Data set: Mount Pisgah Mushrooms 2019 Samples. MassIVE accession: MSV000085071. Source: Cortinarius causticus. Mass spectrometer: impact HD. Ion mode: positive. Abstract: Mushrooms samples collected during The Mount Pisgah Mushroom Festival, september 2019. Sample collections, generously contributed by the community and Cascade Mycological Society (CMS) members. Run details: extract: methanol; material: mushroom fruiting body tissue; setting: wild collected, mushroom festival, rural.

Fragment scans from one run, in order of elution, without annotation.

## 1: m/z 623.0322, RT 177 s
393.9630	15
413.9729	11
415.9637	10
455.9822	15
475.9905	16
477.9837	29
540.0037	80
541.0062	9
558.0128	25
623.0311	100

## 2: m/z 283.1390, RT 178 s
91.0240	10
119.0601	10
120.0554	7
127.0067	8
133.0766	9
157.0783	8
160.0919	8
251.1589	10
265.1286	8
283.1382	100

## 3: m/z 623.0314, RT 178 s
331.9448	12
393.9617	17
413.9723	14
415.9679	10
455.9808	16
475.9906	18
477.9861	31
540.0046	90
558.0150	26
623.0319	100

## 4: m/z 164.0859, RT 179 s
77.0083	8
79.0235	13
91.0256	2
93.0391	2
95.0207	6
103.0267	26
104.0316	3
105.0176	10
105.0425	100
106.0470	4

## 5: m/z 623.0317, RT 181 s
393.9642	19
413.9706	11
415.9669	11
455.9818	15
475.9883	17
477.9854	30
540.0044	93
541.0074	9
558.0170	28
623.0320	100

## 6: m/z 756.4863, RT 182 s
127.0086	4
694.4844	26
695.4860	12
696.4883	5
712.4954	100
713.4980	44
714.4970	14
715.5021	4
738.4744	6
756.4855	14

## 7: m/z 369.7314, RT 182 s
105.0424	10
107.0589	8
109.0746	10
127.0076	60
159.0948	7
185.0784	55
186.0861	100
187.0870	8
230.0797	36
367.2099	9

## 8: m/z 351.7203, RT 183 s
121.0738	28
127.0069	67
133.0784	28
145.0793	25
158.0954	27
159.0692	39
185.0792	27
186.0861	100
230.0801	51
333.2438	35

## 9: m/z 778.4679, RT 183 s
184.0536	9
675.4034	51
676.4019	20
678.3533	18
691.3990	100
692.3997	40
693.4030	15
719.3939	39
720.4004	17
778.4655	86

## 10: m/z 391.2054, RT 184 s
86.0665	6
104.0798	15
124.9751	7
125.9998	4
127.0078	17
184.0538	100
185.0789	57
186.0845	19
388.2769	15
389.2794	12

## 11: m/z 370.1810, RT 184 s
125.9995	8
127.0078	50
133.0789	8
184.0553	19
185.0784	100
186.0868	91
230.0791	12
236.1300	12
308.2054	10
368.2282	12

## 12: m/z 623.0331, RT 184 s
393.9632	19
413.9704	11
415.9675	11
455.9815	15
475.9891	18
477.9868	30
540.0040	81
541.0062	10
558.0140	31
623.0317	100

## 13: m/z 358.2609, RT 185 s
86.0666	67
127.0061	26
145.0775	25
197.0773	100
198.1298	37
199.0922	25
199.1607	22
225.0748	87
243.0856	93
261.0988	27

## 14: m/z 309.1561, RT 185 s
105.0417	1
133.0763	1
145.0771	1
209.0277	1
227.0447	1
245.0562	2
249.1314	66
250.1350	8
251.1441	4
309.1560	100

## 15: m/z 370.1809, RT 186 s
86.0670	8
125.9999	13
127.0084	39
135.0928	8
184.0574	18
185.0782	100
186.0861	78
187.0908	7
230.0798	12
351.2436	12

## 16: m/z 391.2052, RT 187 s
86.0668	10
104.0796	27
124.9750	9
125.9999	3
127.0077	21
184.0538	100
185.0791	42
186.0849	17
201.0508	3
369.2102	4

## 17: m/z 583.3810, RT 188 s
184.0542	4
297.1582	2
307.1772	2
477.2358	1
493.2289	2
553.3704	2
563.3563	2
580.3538	5
581.3644	29
583.3804	100

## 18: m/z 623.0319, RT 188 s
331.9433	9
393.9642	17
413.9718	10
415.9655	9
455.9826	16
475.9895	17
477.9851	34
540.0040	84
558.0142	29
623.0312	100

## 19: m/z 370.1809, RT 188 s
86.0663	9
127.0073	56
151.0892	14
169.0470	9
174.0654	10
184.0563	27
185.0787	67
186.0862	100
187.0845	14
230.0788	11

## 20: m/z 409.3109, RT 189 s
70.0333	89
71.0364	5
112.0604	100
113.0635	6
184.0533	6
262.2012	6
280.2133	10
304.1903	4
392.2833	5
409.3109	91

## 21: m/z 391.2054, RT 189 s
86.0673	12
104.0797	31
124.9748	8
127.0076	28
184.0541	100
185.0782	33
186.0857	20
187.0857	3
201.0521	4
369.2109	5

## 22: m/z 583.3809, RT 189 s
184.0531	4
185.1462	3
321.1913	2
493.2301	3
499.2858	3
553.3674	3
563.3502	2
580.3532	7
581.3643	100
583.3798	99

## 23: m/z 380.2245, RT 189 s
127.0081	30
185.0789	100
186.0845	24
236.1337	66
237.1365	11
290.1493	10
327.6822	15
349.2227	7
358.2281	43
358.7286	22

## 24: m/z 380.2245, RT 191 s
127.0077	37
185.0788	100
186.0845	26
236.1339	79
237.1374	10
290.1471	14
327.6818	15
349.2215	10
358.2287	45
358.7310	20

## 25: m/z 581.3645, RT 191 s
184.0543	3
297.1553	6
307.1747	8
308.1806	2
493.2314	2
561.3389	3
563.3516	3
578.3391	4
579.3491	20
581.3650	100

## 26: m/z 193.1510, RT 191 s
91.0253	4
93.0420	4
108.0409	18
121.0508	4
135.0677	7
136.0755	43
137.0796	5
149.0834	7
165.1164	6
193.1512	100

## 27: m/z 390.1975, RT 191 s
86.0672	11
104.0800	31
120.0551	7
124.9759	6
127.0067	24
184.0536	100
185.0784	20
186.0870	19
199.1624	6
236.1326	11

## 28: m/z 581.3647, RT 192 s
283.1366	2
307.1772	2
321.1941	2
363.2421	6
365.2172	3
561.3408	2
563.3528	2
578.3366	3
579.3478	17
581.3647	100

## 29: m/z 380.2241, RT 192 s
127.0079	43
185.0792	65
186.0857	34
236.1336	100
319.6843	18
327.6828	57
328.1839	25
357.2213	24
358.2285	79
358.7313	28

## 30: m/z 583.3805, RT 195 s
307.1776	2
337.1903	1
363.2065	2
363.2420	8
364.2476	2
365.2211	2
563.3566	2
580.3547	4
581.3654	71
583.3800	100

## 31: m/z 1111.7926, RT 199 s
498.3318	4
542.3231	4
563.3502	4
565.3699	61
566.3731	25
567.3842	100
568.3888	31
569.3934	11
570.3428	6
583.3876	5

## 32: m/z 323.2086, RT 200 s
275.1862	1
321.1930	12
323.2086	100

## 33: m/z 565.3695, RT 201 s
184.0540	8
265.2025	3
283.2138	3
323.2088	12
363.2423	23
364.2454	5
477.2350	2
547.3579	2
563.3536	9
565.3696	100

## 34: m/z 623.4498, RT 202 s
321.1938	10
323.2092	100
324.2130	21
393.9633	9
455.9829	7
475.9902	8
477.9851	14
540.0044	37
558.0151	13
581.3727	11

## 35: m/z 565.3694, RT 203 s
104.0798	3
184.0540	11
363.2423	16
364.2462	4
365.2221	2
461.2379	1
477.2352	4
547.3558	1
563.3535	12
565.3694	100

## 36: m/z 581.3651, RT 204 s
225.0925	2
283.1394	11
321.1932	42
322.1972	8
323.2037	2
561.3348	2
563.3532	4
578.3372	4
579.3487	31
581.3651	100

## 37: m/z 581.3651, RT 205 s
181.1128	3
184.0541	3
283.1385	10
321.1929	30
322.1976	7
561.3391	3
563.3519	3
578.3387	7
579.3489	45
581.3641	100

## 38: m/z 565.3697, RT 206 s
184.0540	3
292.1664	1
321.1924	1
481.2725	1
483.2894	2
547.3558	1
549.3725	1
562.3419	1
563.3535	25
565.3694	100

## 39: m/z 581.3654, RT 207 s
218.1474	8
248.1595	6
283.1388	22
305.1978	8
321.1933	21
322.1984	9
365.2214	10
578.3386	5
579.3484	44
581.3646	100

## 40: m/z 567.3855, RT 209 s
184.0542	2
265.1507	1
274.1573	1
283.1615	1
483.2896	2
519.3625	1
549.3740	1
564.3577	2
565.3690	26
567.3854	100

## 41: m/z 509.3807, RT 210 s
107.0587	78
109.0746	63
133.0770	97
145.0787	79
147.0942	100
159.0947	83
161.1112	73
165.1066	64
173.1119	77
405.2677	67

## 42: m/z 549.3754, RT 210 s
236.1341	22
390.2416	9
430.2738	4
494.3438	5
512.3550	13
513.3597	4
530.3666	6
531.3647	6
547.3583	2
549.3740	100

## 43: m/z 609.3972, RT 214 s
267.1059	3
347.2105	6
363.2430	15
448.3017	4
547.3557	8
549.3762	15
550.3770	6
565.3387	4
607.3811	72
609.3963	100

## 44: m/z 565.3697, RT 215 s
184.0546	1
211.0783	1
363.2429	1
517.3458	1
535.3599	2
545.3406	1
547.3546	2
562.3419	5
563.3536	22
565.3694	100

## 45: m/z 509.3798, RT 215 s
119.0604	70
133.0774	88
145.0777	86
147.0943	83
159.0950	100
161.1121	73
173.1125	74
187.1288	68
476.3698	95
507.3260	79

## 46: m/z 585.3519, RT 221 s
184.0544	2
347.2096	2
348.2137	2
406.2586	1
531.3636	1
549.3746	100
550.3782	36
551.3818	6
582.3677	2
585.3516	27

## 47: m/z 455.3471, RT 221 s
107.0586	69
133.0782	66
137.0719	74
145.0777	65
146.0696	100
147.0939	68
159.0958	73
173.1124	62
265.1492	62
274.1541	75

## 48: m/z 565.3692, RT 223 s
147.0942	6
159.0961	4
236.1337	10
279.1438	7
347.2103	20
512.3553	6
547.3598	7
562.3448	5
563.3541	49
565.3694	100

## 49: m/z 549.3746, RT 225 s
184.0542	2
265.1503	1
274.1561	1
347.2467	1
501.3515	1
531.3627	2
532.3673	1
546.3472	5
547.3585	15
549.3746	100

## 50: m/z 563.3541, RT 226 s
236.1345	11
337.1902	5
363.2421	2
390.2413	5
494.3435	3
512.3558	7
513.3606	2
545.3441	3
561.3382	31
563.3542	100

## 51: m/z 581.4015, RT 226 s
236.1343	9
275.1853	8
321.1929	10
347.2106	30
405.2545	8
497.3047	11
547.3597	11
578.3424	12
579.3489	64
581.3990	100

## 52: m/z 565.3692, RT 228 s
184.0540	4
236.1340	7
363.2434	3
390.2423	6
512.3549	6
545.3426	5
547.3592	3
562.3429	8
563.3541	94
565.3695	100

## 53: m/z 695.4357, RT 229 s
257.1521	1
347.1890	1
353.2216	1
356.1935	2
356.6956	1
369.1883	1
387.1996	1
692.4266	1
693.5052	1
695.4354	100

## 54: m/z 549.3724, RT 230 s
147.0946	1
159.0948	2
184.0542	4
501.3512	1
529.3497	2
531.3267	4
532.3311	2
546.3461	17
547.3572	40
549.3735	100

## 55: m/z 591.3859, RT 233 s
265.1500	1
347.2480	1
513.3521	1
531.3635	19
532.3666	6
533.3702	1
543.3599	1
589.3708	1
591.3857	100

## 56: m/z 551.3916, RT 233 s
133.0770	7
145.0780	8
147.0941	9
159.0954	8
173.1122	7
184.0541	15
531.3270	21
532.3306	8
548.3621	12
549.3695	100

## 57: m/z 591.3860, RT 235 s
146.0696	2
513.3524	1
529.3492	1
531.3636	18
532.3662	7
533.3683	1
573.3768	1
588.3991	1
589.3694	3
591.3857	100

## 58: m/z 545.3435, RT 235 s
184.0537	1
347.2098	1
497.3194	1
501.3491	1
527.3292	1
531.3267	2
543.3276	2
545.3426	100

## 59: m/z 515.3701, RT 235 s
133.0766	30
147.0937	22
159.0957	34
175.1284	21
432.3198	40
450.3303	87
464.3488	25
482.3589	100
483.3627	22
500.3727	38

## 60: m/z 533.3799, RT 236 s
121.0766	17
133.0777	16
147.0943	15
159.0948	15
236.1337	65
512.3542	18
517.3483	100
518.3506	25
530.3557	28
531.3312	57

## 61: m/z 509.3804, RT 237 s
107.0588	90
121.0757	83
133.0772	100
135.0926	76
145.0788	96
147.0943	99
159.0954	89
161.1110	78
173.1126	90
187.1294	77

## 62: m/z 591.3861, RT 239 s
513.3516	1
529.3484	2
531.3640	22
532.3669	8
533.3713	2
574.4078	2
575.4120	1
588.3569	1
589.3697	11
591.3856	100

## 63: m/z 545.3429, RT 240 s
145.0786	1
159.0954	1
184.0536	1
347.2112	1
405.2540	1
471.3418	1
497.3208	1
527.3347	1
543.3277	2
545.3428	100

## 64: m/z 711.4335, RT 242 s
121.0758	26
147.0939	36
159.0948	28
173.1131	35
175.1280	34
187.1293	23
421.3388	22
435.3232	34
453.3314	100
454.3366	32

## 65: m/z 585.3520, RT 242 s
179.0871	2
184.0533	3
531.3677	2
547.3592	5
548.3615	2
549.3741	100
550.3781	34
551.3785	6
583.3358	3
585.3522	28

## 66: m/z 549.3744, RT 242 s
184.0539	2
485.3565	13
486.3595	4
501.3517	2
529.3478	17
530.3505	5
531.3597	2
546.3462	8
547.3579	37
549.3741	100

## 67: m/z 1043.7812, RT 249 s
518.3219	3
530.3693	2
530.8728	1
531.3636	12
532.3664	4
533.3792	100
534.3826	32
535.3856	7

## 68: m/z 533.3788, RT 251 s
104.0798	3
124.9751	1
184.0542	12
361.2277	1
485.3575	1
515.3682	1
518.3212	2
530.3549	1
531.3636	31
533.3790	100

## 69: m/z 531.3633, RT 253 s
104.0798	1
184.0541	6
256.1446	1
265.1504	1
483.3402	1
513.3517	1
518.3219	1
528.8557	1
529.3516	2
531.3635	100

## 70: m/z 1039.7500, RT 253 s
528.3552	2
528.8571	2
529.3562	2
531.3638	100
532.3671	31
533.3766	21
534.3813	5

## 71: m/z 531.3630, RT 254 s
184.0539	3
265.1505	1
483.3411	1
513.3524	1
529.3467	3
531.3631	100

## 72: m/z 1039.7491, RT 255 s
528.3536	1
529.3515	3
530.3538	1
531.3633	100
532.3668	32
533.3766	27
534.3816	7
535.3845	1

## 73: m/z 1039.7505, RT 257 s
529.3472	100
530.3505	50
531.3619	84
532.3658	25
533.3780	54
534.3821	16
535.3838	3
536.3544	4
537.3585	1

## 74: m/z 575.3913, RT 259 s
257.1521	1
515.3689	18
516.3725	6
517.3741	1
527.3688	1
531.3336	1
573.3761	1
575.3913	100

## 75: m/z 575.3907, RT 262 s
248.1471	1
257.1523	1
485.3588	1
515.3684	29
516.3719	10
517.3757	2
527.3707	1
531.3338	1
573.3752	3
575.3910	100

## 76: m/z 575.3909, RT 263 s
467.3439	1
485.3575	1
513.3520	1
515.3680	31
516.3715	11
517.3773	3
518.3848	1
527.3699	1
573.3743	4
575.3906	100

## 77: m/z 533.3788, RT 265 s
145.0784	1
147.0944	1
184.0540	1
236.1345	1
485.3563	2
486.3607	1
513.3530	1
530.3495	2
531.3635	19
533.3791	100

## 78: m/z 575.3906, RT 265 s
497.3558	1
512.3405	2
513.3484	1
515.3679	35
516.3712	13
517.3739	2
527.3679	1
572.3623	5
573.3715	5
575.3901	100

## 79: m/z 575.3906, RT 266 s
467.3452	1
512.3426	1
513.3524	3
515.3677	100
516.3715	35
517.3747	6
572.3621	2
573.3746	15
575.3905	93

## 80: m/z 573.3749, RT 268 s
513.3527	19
514.3560	7
515.3678	32
516.3712	9
517.3750	1
525.3497	1
571.3604	1
573.3749	100

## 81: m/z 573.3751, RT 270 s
361.2265	4
362.2316	1
511.3342	1
513.3526	19
514.3562	8
515.3679	27
516.3710	8
517.3747	1
571.3600	6
573.3751	100

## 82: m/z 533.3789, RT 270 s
147.0938	1
159.0959	2
173.1120	1
184.0537	4
187.1294	1
483.3415	1
513.3533	3
530.3499	3
531.3629	100
533.3784	82

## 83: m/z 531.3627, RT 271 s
184.0531	2
361.2271	12
362.2291	3
415.3116	5
416.3168	2
447.2672	2
483.3403	1
513.3520	1
529.3469	26
531.3627	100

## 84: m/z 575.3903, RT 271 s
361.2275	2
513.3520	2
514.3547	1
515.3681	5
516.3712	2
527.3688	1
573.3748	14
575.3907	100

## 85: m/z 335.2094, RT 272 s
95.0574	9
107.0578	12
131.0616	9
145.0792	7
183.0954	8
185.0773	7
207.1215	8
232.1907	12
333.1943	11
335.2090	100

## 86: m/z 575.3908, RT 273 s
184.0540	3
493.2973	1
512.3406	5
513.3491	5
514.3543	1
515.3677	11
516.3719	4
572.3624	29
573.3717	23
575.3900	100

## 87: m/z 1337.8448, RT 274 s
425.3357	14
435.3196	27
453.3308	100
454.3343	36
471.3434	61
472.3475	19
489.3513	14
597.3789	26
615.3890	30
616.3908	13

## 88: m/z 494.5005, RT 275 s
72.0498	3
121.0753	3
161.1113	3
406.3979	100
407.4014	32
408.4062	5
423.4248	5
477.4739	36
478.4771	13
494.5000	31

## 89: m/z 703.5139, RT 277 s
184.0540	2
211.1126	2
485.3559	6
486.3597	2
515.3683	100
516.3712	34
517.3740	6
536.3532	1
701.4623	9
703.5135	53

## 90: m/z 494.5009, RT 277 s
72.0494	4
147.0943	3
159.0954	4
406.3982	100
407.4015	35
408.4062	5
423.4252	5
477.4744	33
478.4777	13
494.5005	30

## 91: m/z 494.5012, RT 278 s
72.0497	4
184.0538	14
406.3981	100
407.4016	33
408.4075	5
423.4260	6
477.4740	39
478.4767	14
479.4801	2
494.5007	32

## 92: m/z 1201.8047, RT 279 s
453.3299	4
454.3352	4
471.3429	2
472.3474	3
609.3842	5
609.8880	3
703.5090	3
704.5160	2
1199.7894	2
1201.8041	100

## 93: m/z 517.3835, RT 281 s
95.0567	1
107.0591	1
184.0539	1
236.1345	1
337.2643	7
467.3462	1
469.3583	1
514.3630	1
515.3674	71
517.3832	100

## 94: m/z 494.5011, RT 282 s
72.0498	3
184.0540	4
406.3982	100
407.4017	33
408.4054	5
423.4253	6
477.4745	35
478.4769	13
479.4808	3
494.5006	31

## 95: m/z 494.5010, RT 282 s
72.0496	4
104.0798	3
184.0543	12
406.3980	100
407.4019	33
408.4055	5
423.4248	6
477.4737	34
478.4777	12
494.5009	29

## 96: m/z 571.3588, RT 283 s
467.3473	2
509.3206	24
510.3244	8
511.3314	3
515.3689	4
527.3683	10
528.3726	4
531.3664	1
569.3438	100
571.3574	18

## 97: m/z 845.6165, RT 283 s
184.0546	18
353.2211	24
354.2255	7
515.3685	92
516.3723	28
517.3745	6
531.3618	10
532.3689	4
843.5978	30
845.6165	100

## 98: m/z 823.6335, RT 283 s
147.0937	32
161.1109	29
165.1067	22
173.1120	21
175.1275	23
187.1291	22
421.3396	56
439.3511	100
440.3554	39
457.3637	36

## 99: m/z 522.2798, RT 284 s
88.0101	8
95.0571	5
98.9564	10
154.9882	13
173.0005	14
245.2116	4
263.2231	12
337.2639	100
338.2673	27
350.2594	13

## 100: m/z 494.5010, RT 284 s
72.0492	4
133.0767	2
406.3977	100
407.4015	32
408.4043	5
423.4244	6
477.4740	37
478.4773	13
479.4815	2
494.5015	31
